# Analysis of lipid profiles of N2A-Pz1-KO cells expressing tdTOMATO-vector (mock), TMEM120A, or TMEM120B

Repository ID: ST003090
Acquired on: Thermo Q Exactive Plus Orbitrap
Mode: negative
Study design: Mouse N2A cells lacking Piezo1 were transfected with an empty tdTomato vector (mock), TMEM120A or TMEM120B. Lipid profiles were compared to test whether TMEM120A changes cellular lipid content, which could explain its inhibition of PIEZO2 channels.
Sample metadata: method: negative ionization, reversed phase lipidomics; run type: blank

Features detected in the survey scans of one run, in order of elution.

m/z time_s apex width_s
383.3167 1095 2.0e4 8
267.2330 1095 4.0e4 24
309.2048 1095 3.0e4 13
446.9818 1095 2.4e4 25
532.0480 1095 2.4e4 9
483.2186 1095 2.2e4 20
511.9718 1095 2.2e4 8
202.9399 1096 3.1e4 8
313.1916 1096 2.6e4 9
213.0770 1096 2.1e4 22
291.9888 1096 5.7e4 44
482.2976 1096 2.4e4 24
403.0002 1096 2.1e4 3
489.1904 1097 3.2e4 50
470.2185 1097 2.4e4 98
213.0151 1097 2.3e4 4
654.8868 1097 2.2e4 7
257.1395 1097 2.1e4 12
395.9497 1097 1.9e4 8
508.9975 1097 3.0e4 20
293.9820 1097 2.5e4 13
412.2858 1097 2.0e4 4
665.3550 1097 2.0e4 19
239.1290 1098 7.3e4 3
411.3480 1098 2.4e4 8
314.0603 1098 2.2e4 5
215.1289 1098 4.5e4 11
290.9847 1098 2.9e4 109
264.1607 1098 2.3e4 5
269.1759 1098 2.0e4 21
502.2454 1098 2.0e4 7
349.8578 1098 2.0e4 5
407.0071 1099 2.9e4 32
407.2834 1099 2.3e4 12
245.1031 1100 2.7e4 13
344.1273 1100 2.4e4 9
548.9129 1100 2.4e4 5
529.9622 1100 2.3e4 7
321.9243 1100 2.1e4 11
344.0917 1100 7.8e4 294
239.0957 1100 6.0e4 19
241.1447 1100 2.9e4 121
341.1089 1100 2.1e4 3
422.9375 1100 1.9e4 4
253.1447 1101 3.4e4 23
421.2032 1101 7.8e4 329
328.9787 1101 2.4e4 10
373.2748 1101 2.4e4 24
242.9802 1101 2.1e4 15
343.9976 1102 2.9e4 34
317.8673 1102 2.4e4 24
489.8722 1102 2.1e4 11
208.0113 1102 1.9e4 9
210.0385 1102 2.2e4 23
611.2770 1102 2.0e4 7
394.9758 1102 1.9e4 10
425.2758 1102 1.9e4 5
775.6154 1103 2.3e4 5
245.1395 1103 2.0e4 11
651.9850 1104 2.2e4 6
213.0148 1104 2.2e4 5
309.1744 1104 2.2e4 8
201.0770 1104 2.1e4 19
526.9876 1104 3.2e4 49
389.2698 1104 2.1e4 10
286.9277 1104 2.0e4 12
307.0273 1105 2.4e4 4
532.0481 1105 2.2e4 16
529.2593 1105 2.2e4 7
343.1761 1105 2.1e4 12
239.1290 1105 7.8e4 7
314.0604 1105 2.2e4 15
264.1606 1106 2.5e4 14
788.9774 1106 2.5e4 33
289.9983 1106 2.4e4 2
286.2024 1107 2.0e4 6
327.2541 1107 1.9e4 14
583.2453 1107 2.2e4 12
213.0153 1107 2.2e4 15
355.9975 1107 1.9e4 4
407.0071 1108 2.3e4 12
708.8963 1108 2.8e4 9
489.8722 1108 2.6e4 32
350.0100 1108 2.3e4 5
466.8475 1108 2.1e4 32
416.0221 1109 2.2e4 27
225.1861 1109 2.0e4 4
213.0250 1109 1.9e4 5
285.9503 1109 2.7e4 19
257.1396 1109 2.2e4 11
233.0433 1109 2.1e4 12
368.3615 1109 2.0e4 6
671.0061 1110 2.0e4 5
273.0981 1110 2.0e4 15
316.8899 1110 1.9e4 7
626.8921 1110 2.3e4 9
383.3168 1110 2.1e4 3
298.2469 1110 2.1e4 15
389.2697 1110 2.1e4 3
449.9564 1110 2.0e4 23
239.1290 1111 7.0e4 3
544.9658 1111 2.4e4 25
253.1058 1111 2.4e4 35
321.9244 1111 2.3e4 9
410.9817 1111 2.1e4 13
370.9278 1111 1.9e4 8
260.9994 1112 2.4e4 17
313.1756 1112 1.9e4 16
202.9398 1112 2.4e4 10
489.9875 1112 2.2e4 8
239.1290 1113 6.8e4 2
279.1273 1113 2.2e4 12
426.0008 1113 2.2e4 48
453.0198 1113 2.0e4 7
412.3433 1114 2.2e4 26
209.9491 1115 1.9e4 6
279.1636 1115 3.1e4 17
444.9729 1115 2.7e4 79
548.9130 1115 2.3e4 7
208.0114 1115 2.1e4 16
301.1657 1116 2.1e4 6
350.0098 1116 2.3e4 10
429.8772 1116 2.3e4 12
200.9611 1116 2.0e4 5
397.1586 1117 3.2e4 16
503.2058 1117 2.2e4 3
371.9052 1117 2.2e4 7
309.2048 1117 2.0e4 6
369.3010 1117 2.3e4 24
214.1450 1117 2.2e4 8
464.8505 1118 3.2e4 31
201.0770 1118 2.8e4 40
310.9721 1118 2.2e4 28
407.2835 1118 2.9e4 14
626.8926 1118 2.1e4 4
453.0198 1118 2.1e4 5
532.0481 1119 2.2e4 5
273.1345 1119 2.1e4 12
387.0039 1119 2.0e4 44
225.0244 1120 2.8e4 88
383.0128 1120 2.8e4 25
301.0097 1120 2.6e4 25
307.0273 1120 2.5e4 27
293.9820 1120 2.2e4 22
209.9491 1120 2.0e4 5
213.0153 1120 2.0e4 5
210.0385 1120 2.0e4 11
253.1058 1121 2.4e4 8
422.9375 1121 2.2e4 15
655.9429 1121 2.1e4 14
416.0220 1121 2.0e4 3
511.9720 1121 2.5e4 7
343.9976 1121 2.2e4 13
418.3256 1122 2.7e4 57
389.2698 1122 2.7e4 87
243.1238 1122 2.5e4 56
341.1090 1122 2.1e4 3
425.9120 1122 2.7e4 9
529.2593 1122 2.2e4 7
273.0981 1122 2.1e4 9
487.9275 1123 2.3e4 33
649.9538 1123 1.9e4 3
213.0770 1123 2.4e4 7
405.9245 1124 2.3e4 51
283.1552 1124 2.0e4 9
212.9885 1124 2.0e4 15
239.0921 1124 2.3e4 18
231.1238 1124 2.1e4 3
626.8923 1124 2.0e4 8
343.9088 1125 3.4e4 34
309.2048 1125 2.7e4 7
202.9399 1125 2.6e4 8
374.0281 1125 2.1e4 21
408.1908 1125 2.6e4 59
295.8198 1125 2.2e4 36
344.1270 1125 2.1e4 4
503.2059 1125 2.1e4 9
313.0612 1125 2.1e4 6
371.9052 1125 2.0e4 6
243.0362 1125 1.9e4 8
651.0192 1126 2.1e4 16
264.1606 1126 2.1e4 14
483.2188 1126 2.0e4 4
286.2024 1126 2.2e4 18
285.0265 1127 3.2e4 8
453.0198 1127 2.4e4 4
213.0151 1127 2.2e4 5
508.9974 1127 2.0e4 9
289.9982 1127 2.0e4 16
434.8651 1127 1.9e4 16
239.1290 1128 7.5e4 7
539.5042 1128 2.7e4 7
343.1762 1128 2.3e4 12
416.0220 1128 2.2e4 9
290.0293 1128 1.9e4 7
260.9994 1128 1.9e4 9
489.0100 1128 2.4e4 4
489.8982 1128 2.2e4 15
317.8672 1128 2.0e4 23
394.9759 1129 2.4e4 3
239.0245 1129 2.3e4 3
301.1657 1129 2.2e4 13
257.0044 1129 2.2e4 11
655.9431 1129 2.0e4 12
340.9871 1129 2.0e4 11
410.9818 1129 2.3e4 6
263.9499 1129 2.2e4 5
426.8893 1129 2.2e4 33
239.2018 1129 2.1e4 12
482.2975 1129 2.0e4 35
241.0694 1130 1.9e4 12
213.1133 1130 2.9e4 29
316.8898 1130 2.1e4 12
309.1531 1130 2.1e4 6
350.0098 1130 2.0e4 9
371.9053 1130 1.9e4 6
349.8578 1131 2.3e4 6
595.9225 1131 2.2e4 10
327.2542 1131 2.1e4 4
286.9277 1131 2.1e4 12
314.0604 1131 2.7e4 19
511.9718 1131 2.5e4 11
285.0831 1131 2.3e4 22
567.9336 1131 2.1e4 11
443.1996 1132 2.2e4 13
315.1813 1132 2.0e4 9
210.0385 1132 2.4e4 10
498.1705 1132 2.3e4 15
489.9875 1132 2.2e4 27
321.9243 1132 2.1e4 9
348.1543 1132 2.0e4 8
213.0153 1132 2.0e4 6
253.1447 1133 3.0e4 16
403.0003 1133 2.5e4 27
391.0041 1133 2.2e4 12
236.9714 1133 2.2e4 4
342.1279 1133 1.9e4 8
214.1895 1133 1.9e4 5
239.1290 1133 7.3e4 4
239.0957 1133 6.1e4 11
257.0044 1133 2.8e4 8
201.1497 1133 2.5e4 22
431.3371 1133 2.0e4 9
449.9564 1133 1.9e4 10
208.0114 1134 2.0e4 12
309.2048 1134 1.9e4 6
482.9560 1134 4.1e4 42
341.2228 1135 3.2e4 61
253.1059 1135 2.7e4 15
368.3614 1135 2.3e4 3
517.0291 1136 3.0e4 5
406.3044 1136 2.8e4 7
397.1586 1136 2.2e4 13
346.8833 1136 2.2e4 32
416.0221 1136 2.0e4 6
285.9502 1136 2.0e4 9
430.9465 1136 3.4e4 63
407.0071 1136 2.9e4 15
253.1447 1136 2.7e4 24
236.9469 1136 2.4e4 12
269.1759 1136 2.2e4 10
309.1731 1136 2.2e4 7
775.6152 1136 1.9e4 9
242.9801 1137 2.5e4 4
532.0479 1137 2.5e4 19
432.0503 1137 1.9e4 5
453.0197 1138 2.2e4 15
504.2165 1138 2.2e4 3
213.0768 1138 2.3e4 19
645.2608 1138 2.2e4 4
529.2594 1138 2.1e4 8
695.0525 1138 2.0e4 11
475.0304 1139 3.1e4 53
355.9976 1139 2.0e4 9
407.2834 1139 1.9e4 11
314.8929 1139 1.9e4 11
248.0801 1139 2.9e4 7
235.0405 1139 2.3e4 13
243.1967 1139 2.2e4 20
422.9374 1139 2.0e4 13
239.0674 1139 1.9e4 8
239.0955 1140 6.3e4 2
430.0581 1140 4.3e4 12
273.0981 1140 2.4e4 13
213.0145 1140 2.1e4 5
261.0381 1141 1.9e4 10
316.0592 1141 1.9e4 7
239.0956 1142 6.5e4 6
517.0290 1142 2.3e4 7
431.8742 1142 2.2e4 4
371.0166 1142 2.9e4 55
482.2580 1142 2.4e4 11
303.1449 1142 2.4e4 12
231.1239 1142 2.1e4 11
202.9400 1143 2.4e4 9
306.9721 1143 2.2e4 40
301.1657 1143 1.9e4 13
429.8771 1143 2.6e4 35
225.1861 1143 2.2e4 12
368.3615 1143 2.2e4 4
449.9563 1144 2.3e4 21
264.1606 1144 2.3e4 7
286.2024 1144 2.3e4 16
434.8650 1144 2.7e4 8
422.2066 1144 2.7e4 10
273.1345 1144 2.0e4 15
342.0915 1145 7.2e4 195
491.0698 1145 3.0e4 37
391.0040 1145 2.3e4 11
439.3793 1145 2.1e4 13
371.9053 1145 2.0e4 9
263.9939 1145 3.0e4 107
301.0097 1145 2.9e4 47
583.2452 1145 2.7e4 39
313.1916 1145 2.0e4 22
279.1636 1146 4.3e4 21
369.3010 1146 2.9e4 13
258.9312 1146 2.6e4 52
229.1082 1146 2.4e4 76
257.1395 1146 2.1e4 10
241.9834 1146 2.1e4 17
243.0362 1146 2.0e4 22
309.2048 1146 2.2e4 10
309.1735 1146 1.9e4 3
510.2894 1147 2.6e4 17
328.9787 1147 2.4e4 96
483.1515 1147 2.1e4 6
425.2758 1147 2.1e4 4
651.0191 1147 2.0e4 10
239.0956 1148 6.4e4 3
429.9690 1148 3.2e4 5
512.0609 1148 2.6e4 67
489.9874 1148 2.3e4 20
775.6156 1148 2.0e4 7
239.1290 1148 7.3e4 3
257.0044 1148 2.3e4 47
279.1272 1148 2.1e4 27
422.9374 1149 2.8e4 8
239.9873 1149 2.7e4 37
287.0396 1149 2.5e4 6
509.0502 1149 2.3e4 13
341.1288 1149 2.1e4 6
281.0223 1149 2.0e4 7
210.0385 1149 1.9e4 15
655.9431 1150 2.7e4 3
213.0149 1150 2.3e4 5
443.1995 1150 2.0e4 4
548.9129 1150 2.0e4 26
314.8929 1150 1.9e4 9
564.9590 1150 1.9e4 7
216.9559 1150 2.9e4 192
343.9977 1150 2.6e4 6
285.0832 1151 2.9e4 50
464.0152 1151 2.4e4 18
487.9275 1151 2.2e4 18
269.1759 1151 2.5e4 8
299.1494 1151 2.1e4 4
397.2446 1151 2.0e4 8
316.0591 1152 2.1e4 9
379.2522 1152 2.1e4 5
504.2166 1152 2.0e4 5
231.1238 1152 1.9e4 10
448.2738 1153 5.0e4 6
243.1966 1153 2.3e4 31
544.9661 1153 2.8e4 24
374.0281 1153 2.1e4 5
283.1553 1153 2.0e4 11
266.9630 1154 2.6e4 45
461.1592 1154 2.0e4 5
262.8832 1154 2.0e4 11
235.0405 1154 2.7e4 17
569.0162 1155 3.4e4 69
202.9399 1155 2.4e4 10
407.0071 1155 2.2e4 8
788.9774 1155 2.0e4 10
573.0733 1156 2.5e4 8
314.0604 1156 2.2e4 24
301.2173 1156 2.2e4 11
343.9976 1156 2.1e4 7
564.9593 1156 2.1e4 6
239.1290 1156 6.9e4 4
387.0040 1156 2.7e4 14
242.9802 1157 2.0e4 5
239.0957 1157 5.8e4 6
309.2049 1157 2.1e4 4
317.8673 1157 2.0e4 17
489.8723 1157 2.0e4 18
289.9984 1158 2.3e4 3
341.1089 1158 2.1e4 10
236.9469 1158 2.0e4 9
434.8651 1158 2.0e4 10
671.0066 1158 2.4e4 6
285.2072 1158 2.0e4 15
455.1873 1159 3.8e4 62
233.0432 1159 2.7e4 38
373.2748 1159 2.5e4 38
344.1275 1159 2.5e4 40
426.8894 1159 2.3e4 6
285.9502 1159 2.3e4 10
368.3615 1159 2.2e4 25
